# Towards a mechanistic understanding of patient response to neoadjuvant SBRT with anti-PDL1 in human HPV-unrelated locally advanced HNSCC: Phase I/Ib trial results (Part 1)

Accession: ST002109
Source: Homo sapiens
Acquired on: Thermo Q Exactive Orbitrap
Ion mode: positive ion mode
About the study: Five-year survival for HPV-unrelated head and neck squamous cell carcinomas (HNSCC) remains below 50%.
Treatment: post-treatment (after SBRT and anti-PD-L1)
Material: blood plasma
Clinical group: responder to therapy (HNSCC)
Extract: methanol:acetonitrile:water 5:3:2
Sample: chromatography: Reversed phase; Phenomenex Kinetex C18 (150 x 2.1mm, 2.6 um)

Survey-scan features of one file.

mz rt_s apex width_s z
210.060 50 8.2e7 5 -
193.034 50 2.9e7 5 1
147.029 50 2.1e7 5 1
129.018 51 2.5e7 5 1
175.023 51 1.7e7 5 1
68.998 51 1.1e6 5 1
87.008 51 5.7e5 5 -
139.002 51 1.1e7 5 1
111.008 51 6.2e6 4 1
157.013 51 5.9e6 5 1
215.016 51 5.4e7 5 1
211.064 51 5.7e6 5 1
230.990 51 2.6e6 5 1
407.042 51 2.1e6 5 1
293.097 51 2.1e6 8 1
308.021 51 1.8e6 4 2
402.087 51 1.7e6 4 1
409.019 51 1.6e6 5 -
438.979 51 1.2e6 5 -
615.034 51 8.0e5 5 1
165.054 51 6.3e5 6 1
125.107 51 4.5e5 3 1
195.038 51 4.3e5 5 -
132.102 52 8.9e6 8 1
182.081 52 2.3e6 6 1
212.007 52 1.3e6 7 2
127.039 52 7.3e5 67 -
136.076 52 5.7e5 7 -
113.060 53 6.7e5 65 -
74.097 56 7.1e5 52 1
236.998 56 4.0e5 13 -
104.107 58 1.8e6 7 -
223.063 65 1.3e6 68 -
99.532 70 4.0e5 46 -
166.086 72 3.5e6 20 1
120.081 72 1.8e6 20 1
104.107 72 1.7e6 8 1
102.034 72 1.2e6 23 -
90.527 72 7.4e5 42 -
167.013 72 6.4e5 19 1
125.986 72 4.9e5 35 -
113.964 72 4.1e5 44 -
158.003 72 4.0e5 43 -
100.076 85 3.1e6 22 1
87.081 85 2.1e6 19 1
105.091 85 9.8e5 19 -
182.985 85 5.0e5 39 -
69.071 85 4.6e5 20 -
297.082 101 4.5e5 68 -
659.834 102 6.3e6 4 1
636.758 102 3.8e6 4 1
652.732 102 5.7e5 4 1
554.175 102 5.5e5 13 1
628.194 102 4.3e5 30 -
631.802 102 1.3e8 3 1
195.123 102 5.1e5 7 -
614.776 102 4.3e7 2 1
487.872 102 7.2e5 2 1
360.967 103 1.6e7 2 1
324.084 103 1.5e6 2 2
655.802 103 8.6e5 2 1
367.892 103 4.6e5 4 -
295.574 103 6.3e6 1 2
818.865 103 4.2e6 1 1
602.458 103 1.1e6 1 2
590.140 103 1.1e6 1 -
296.571 103 7.0e5 1 2
794.840 103 4.3e5 2 1
205.097 103 1.8e7 1 1
188.070 103 1.6e7 1 1
368.127 103 1.4e7 1 1
324.137 103 2.3e6 1 1
129.055 103 5.0e5 3 -
239.149 103 4.9e5 1 -
184.567 103 4.6e5 1 -
302.581 103 4.1e5 1 -
159.092 103 3.9e5 1 -
963.885 104 1.6e7 1 1
181.072 104 6.3e6 2 1
554.206 104 2.0e6 1 -
283.175 104 8.5e5 2 -
111.040 104 5.1e5 30 -
261.144 104 4.3e5 1 -
146.060 104 2.7e6 2 -
300.201 104 1.3e6 2 -
84.081 104 9.1e5 3 -
289.100 104 5.3e5 2 -
167.013 104 4.7e5 3 -
322.121 104 4.4e5 2 -
87.654 104 4.3e5 1 -
130.065 104 4.1e5 2 -
193.061 104 4.0e5 2 -
132.081 104 4.0e5 2 -
350.116 104 1.1e9 2 1
699.225 104 6.2e7 1 1
160.043 104 1.7e7 2 1
106.066 104 1.5e7 2 1
174.055 104 1.0e7 2 1
192.047 104 9.5e6 2 1
118.065 104 5.1e6 2 1
333.090 104 4.7e6 2 1
114.001 104 3.1e6 1 -
114.037 104 2.7e6 2 -
191.081 104 2.6e6 2 1
164.053 104 2.4e6 2 1
305.095 104 2.0e6 2 1
346.472 104 1.9e6 2 -
353.818 104 1.9e6 1 -
391.142 104 1.6e6 1 1
211.071 104 1.6e6 2 1
395.175 104 1.1e6 2 -
121.011 104 1.1e6 2 -
165.066 104 7.7e5 2 -
147.026 104 7.0e5 1 -
137.071 104 6.4e5 2 -
218.027 104 4.5e5 1 -
117.057 104 4.1e5 2 -
259.090 104 3.9e5 1 -
265.203 105 3.6e7 2 2
372.098 105 5.0e6 2 1
721.207 105 1.4e6 2 1
344.227 105 1.3e6 2 -
388.072 105 1.2e6 2 -
353.806 105 8.1e5 1 -
182.985 105 5.2e5 3 -
529.399 105 3.2e6 2 1
207.149 105 1.9e6 2 1
388.253 105 1.2e6 1 -
471.137 105 5.3e5 1 -
246.170 105 4.9e5 2 -
227.175 105 1.0e7 2 1
252.053 105 8.8e5 2 -
440.148 105 8.7e5 1 -
432.280 105 8.7e5 1 1
234.043 105 7.6e5 2 -
249.157 105 5.1e5 1 -
382.143 106 5.8e6 2 1
220.578 106 4.4e5 1 -
238.099 106 4.2e6 2 1
195.088 106 7.5e6 2 1
265.118 106 4.6e6 2 1
129.102 106 1.5e6 2 -
139.075 106 1.2e6 3 -
287.100 106 4.7e5 2 -
512.169 106 4.2e5 1 -
235.180 107 1.3e7 2 1
340.259 107 5.9e5 2 -
483.169 107 4.8e5 2 -
737.507 107 4.1e5 2 3
737.618 107 3.8e5 2 -
187.096 107 6.2e7 2 1
227.089 107 8.9e6 2 1
205.107 107 8.3e6 2 1
129.055 107 3.3e6 2 1
111.044 107 1.8e6 2 -
147.065 107 1.4e6 2 -
101.060 107 1.3e6 2 -
222.133 107 7.9e5 2 -
362.116 107 7.7e5 2 -
83.050 107 4.7e5 2 -
453.343 108 8.1e5 2 1
84.058 108 4.2e5 4 -
274.092 108 4.1e5 2 -
138.055 108 8.7e5 2 -
350.618 109 9.3e5 2 -
699.226 109 4.6e5 3 -
213.142 109 3.9e5 4 -
114.092 109 1.8e7 2 1
286.201 109 8.8e5 3 1
218.211 109 3.8e5 3 -
346.122 110 3.4e6 2 1
160.043 110 1.7e6 4 1
198.058 110 8.7e5 2 -
299.149 110 4.7e5 3 -
350.117 110 5.3e6 3 1
245.138 110 1.4e6 3 1
285.131 110 1.3e6 2 1
110.020 110 1.1e6 14 -
263.149 110 1.0e6 2 1
154.990 110 6.5e5 12 -
122.547 110 5.1e5 9 -
94.046 110 4.8e5 13 -
308.206 110 4.2e5 2 -
524.671 111 3.9e5 3 2
177.091 111 3.9e5 2 -
128.107 111 3.7e6 3 1
278.196 111 3.8e6 3 1
487.251 111 2.1e6 3 1
167.085 111 1.6e6 3 1
256.169 111 1.5e6 2 1
310.201 111 9.6e5 3 1
87.081 111 5.3e5 6 -
114.067 111 4.6e5 13 -
288.217 111 4.2e5 2 -
215.128 112 1.2e8 2 1
233.138 112 9.0e7 2 1
255.120 112 4.1e7 3 1
129.055 112 1.9e7 2 1
147.065 112 1.4e7 2 1
250.165 112 1.0e7 2 1
111.044 112 8.1e6 2 1
197.117 112 5.7e6 2 1
101.060 112 5.5e6 3 1
83.050 112 1.8e6 2 1
271.094 112 1.8e6 3 1
105.091 112 1.2e6 3 -
114.074 112 9.4e5 7 -
153.091 112 7.5e5 3 -
179.106 112 7.1e5 3 1
177.073 112 6.1e5 4 2
252.112 112 4.7e5 3 -
509.233 112 4.4e5 2 1
256.154 112 2.2e6 2 1
142.086 112 4.5e5 3 -
522.355 112 2.0e6 7 -
350.180 113 5.6e6 3 1
355.136 113 2.4e6 3 1
333.154 113 2.4e6 3 1
299.117 113 4.8e5 3 -
254.059 113 4.0e7 3 1
187.096 113 6.7e6 3 1
296.070 113 5.2e6 3 1
276.041 113 7.9e5 3 1
156.011 113 5.3e5 3 -
275.101 113 4.2e5 2 -
253.120 113 6.6e6 2 1
74.097 113 3.6e6 10 1
84.081 113 1.6e6 15 -
167.047 113 1.4e6 2 1
213.196 113 1.3e6 3 1
298.177 113 1.2e6 2 1
76.040 113 8.8e5 14 -
113.060 113 7.1e5 13 -
314.232 113 6.6e5 3 1
523.358 113 5.9e5 6 -
246.243 113 5.0e5 2 -
494.323 114 1.9e6 5 -
376.132 114 6.3e5 3 1
104.107 114 5.3e5 1 -
102.128 114 4.7e5 10 -
163.133 114 4.0e5 3 -
413.178 114 1.7e6 3 1
273.169 114 6.0e5 3 1
111.021 114 5.6e5 9 -
554.175 114 4.1e5 8 1
408.222 115 3.4e6 3 1
520.339 115 2.1e6 7 1
373.185 115 2.0e6 3 1
362.116 115 1.1e6 3 1
391.196 115 6.8e5 3 1
495.327 115 5.4e5 5 -
122.097 115 6.3e5 3 -
183.078 115 6.2e5 3 -
83.061 116 1.0e8 13 1
361.185 116 2.1e7 3 1
378.212 116 1.9e7 3 1
343.175 116 5.7e6 3 1
383.167 116 4.7e6 3 1
406.243 116 3.0e6 3 1
524.371 116 2.6e6 10 1
703.574 116 1.6e6 10 1
184.073 116 1.2e6 10 1
701.558 116 8.4e5 10 -
101.071 116 5.7e5 14 1
675.543 116 4.4e5 9 -
316.248 116 4.0e5 3 -
97.077 116 1.3e6 10 1
84.058 116 8.1e5 14 -
186.131 116 4.5e5 8 -
734.568 117 9.3e5 12 -
169.086 117 7.8e5 4 1
441.209 117 1.5e6 4 1
464.285 118 1.9e6 4 1
436.254 118 4.8e6 4 1
401.216 118 3.3e6 4 1
544.339 118 2.5e6 8 1
419.227 118 1.7e6 4 -
274.274 118 8.4e5 4 -
241.227 118 8.3e5 4 1
496.339 119 3.5e7 9 1
760.584 119 6.8e6 12 1
786.599 119 3.4e6 12 1
758.568 119 3.3e6 12 1
782.568 119 3.1e6 12 1
564.301 119 9.5e5 4 1
518.321 119 8.0e5 10 -
774.599 119 8.0e5 12 1
808.583 119 6.6e5 12 1
748.584 119 6.6e5 10 1
806.568 119 6.5e5 12 1
735.572 119 4.3e5 10 -
547.274 120 3.9e5 3 1
785.587 121 4.3e5 12 -
447.258 121 7.5e5 3 1
313.237 121 4.2e5 4 1
228.196 122 4.5e5 4 1
575.306 122 6.3e5 4 1
592.332 124 1.4e6 4 1
104.107 124 5.6e5 2 -
167.085 124 3.9e5 2 -
158.154 126 4.2e5 3 1
415.211 127 5.7e5 4 1
197.165 129 4.0e5 3 1
104.107 133 4.4e5 2 -
446.274 136 5.1e5 2 1
104.107 140 3.9e5 2 1
104.107 149 3.8e5 2 1
117.066 150 8.7e5 36 1
100.040 151 1.7e6 30 1
104.107 152 4.8e5 2 -
338.341 156 7.3e6 4 1
104.107 161 7.3e5 2 -
760.584 166 9.1e5 9 1
782.567 166 6.0e5 9 -
104.107 170 4.0e5 2 -
104.107 178 5.1e5 2 -
140.082 181 1.1e7 84 1
75.056 181 7.5e5 55 -
104.107 182 4.5e5 2 -
76.040 195 2.4e6 30 -
104.107 203 7.0e5 2 -
111.092 203 6.3e5 31 -
87.092 203 4.6e5 5 -
760.584 203 4.1e5 1 1
371.101 204 5.6e5 34 1
148.087 204 4.7e5 12 -
166.097 204 5.5e5 31 -
84.045 204 4.3e5 23 1
100.064 204 4.8e6 30 -
72.069 204 2.4e6 30 -
126.103 207 6.1e5 31 1
112.087 211 5.7e5 31 -
109.076 213 4.1e5 31 -
81.045 216 9.2e6 30 1
113.071 216 5.1e6 42 -
122.071 216 2.9e6 31 -
71.061 216 1.8e6 46 -
98.072 216 1.8e6 31 1
124.051 216 1.6e6 32 -
138.066 216 1.3e6 32 -
96.056 216 7.4e5 28 -
120.056 216 6.9e5 30 -
152.082 216 6.8e5 41 -
108.056 216 6.0e5 32 -
115.050 216 4.6e5 26 1
154.097 216 4.4e5 41 -
84.045 216 4.3e5 13 1
95.061 216 1.4e6 30 1
68.050 216 7.7e5 36 -
72.045 216 7.2e5 35 -
69.046 216 5.3e5 30 -
97.077 218 1.2e6 31 1
110.072 218 1.2e6 32 1
74.061 218 1.2e6 31 -
85.077 218 2.6e6 16 -
124.087 221 5.9e6 28 1
85.040 221 4.8e6 30 1
179.093 221 4.1e6 31 1
163.098 221 3.1e6 30 1
101.071 221 2.2e6 42 -
161.082 221 8.6e5 31 1
137.082 221 8.1e5 36 1
121.064 221 6.6e5 30 -
135.079 221 5.6e5 29 -
148.087 221 5.1e5 18 -
149.082 221 5.0e5 30 -
160.074 221 4.3e5 30 -
123.055 221 4.0e5 17 1
125.071 221 3.9e5 37 -
136.087 221 1.1e6 30 1
99.056 222 5.5e6 27 -
144.982 227 1.9e6 2 -
74.097 227 1.4e6 3 1
146.980 227 8.2e5 2 1
104.107 227 6.6e5 3 -
105.043 227 4.6e5 4 -
114.559 227 6.7e5 2 -
102.034 228 1.4e7 4 -
122.547 228 8.1e6 4 -
94.046 228 5.3e6 2 -
223.988 228 2.9e6 7 -
167.013 228 2.0e6 2 1
184.986 228 1.8e6 6 1
81.521 228 1.8e6 4 -
102.536 228 1.2e6 5 -
95.044 228 8.3e5 2 -
123.049 228 8.0e5 4 -
94.546 228 6.7e5 2 -
73.533 228 5.5e5 2 -
151.035 228 5.4e5 2 1
94.547 228 4.1e5 2 -
111.021 228 1.7e7 11 -
131.534 228 1.0e7 4 -
112.018 228 6.8e6 10 -
760.584 228 5.0e6 4 1
139.988 228 4.3e6 6 1
132.531 228 4.0e6 4 -
786.600 228 2.7e6 4 1
111.040 228 2.4e6 4 -
782.568 228 2.3e6 4 1
